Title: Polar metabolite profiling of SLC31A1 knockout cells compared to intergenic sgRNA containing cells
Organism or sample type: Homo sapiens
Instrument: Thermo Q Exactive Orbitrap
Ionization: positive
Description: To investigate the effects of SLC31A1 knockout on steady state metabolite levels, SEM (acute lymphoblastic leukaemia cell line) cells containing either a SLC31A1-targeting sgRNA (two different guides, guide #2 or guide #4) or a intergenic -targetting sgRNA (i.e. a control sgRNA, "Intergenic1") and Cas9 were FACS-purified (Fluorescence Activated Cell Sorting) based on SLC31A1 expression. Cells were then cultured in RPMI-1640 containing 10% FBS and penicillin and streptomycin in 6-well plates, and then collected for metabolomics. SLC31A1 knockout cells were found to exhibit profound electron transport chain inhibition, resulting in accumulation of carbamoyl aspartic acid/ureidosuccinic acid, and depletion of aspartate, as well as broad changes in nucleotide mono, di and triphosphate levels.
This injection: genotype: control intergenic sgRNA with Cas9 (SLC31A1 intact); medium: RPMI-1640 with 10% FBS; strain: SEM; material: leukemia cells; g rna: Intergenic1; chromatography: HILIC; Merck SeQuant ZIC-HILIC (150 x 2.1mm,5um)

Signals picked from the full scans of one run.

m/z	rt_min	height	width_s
528.855	18.13	1.6e5	9
946.790	18.13	1.5e5	17
817.719	18.13	1.4e5	22
793.764	18.13	1.2e5	7
99.055	18.13	1.2e5	15
926.783	18.13	1.2e5	12
418.871	18.13	1.1e5	22
666.321	18.13	1.1e5	12
202.921	18.13	1.0e5	16
128.915	18.15	1.1e6	15
720.773	18.15	7.8e5	15
447.849	18.15	6.1e5	16
665.819	18.15	5.3e5	14
678.768	18.15	4.5e5	23
612.837	18.15	4.4e5	10
990.756	18.15	3.9e5	16
274.935	18.15	3.6e5	20
466.841	18.15	3.4e5	10
696.818	18.15	3.4e5	17
749.800	18.15	3.2e5	14
286.928	18.15	3.1e5	22
572.805	18.15	3.1e5	15
497.855	18.15	2.7e5	9
917.765	18.15	2.7e5	14
583.809	18.15	2.6e5	10
895.783	18.15	2.6e5	14
519.838	18.15	2.4e5	17
645.810	18.15	2.3e5	18
948.763	18.15	2.3e5	14
677.812	18.15	2.3e5	6
84.963	18.15	2.3e5	7
140.068	18.15	2.2e5	20
358.918	18.15	2.2e5	18
932.701	18.15	2.2e5	13
870.700	18.15	2.1e5	14
950.736	18.15	2.0e5	16
234.820	18.15	1.9e5	15
709.782	18.15	1.8e5	21
848.717	18.15	1.7e5	17
842.799	18.15	1.6e5	10
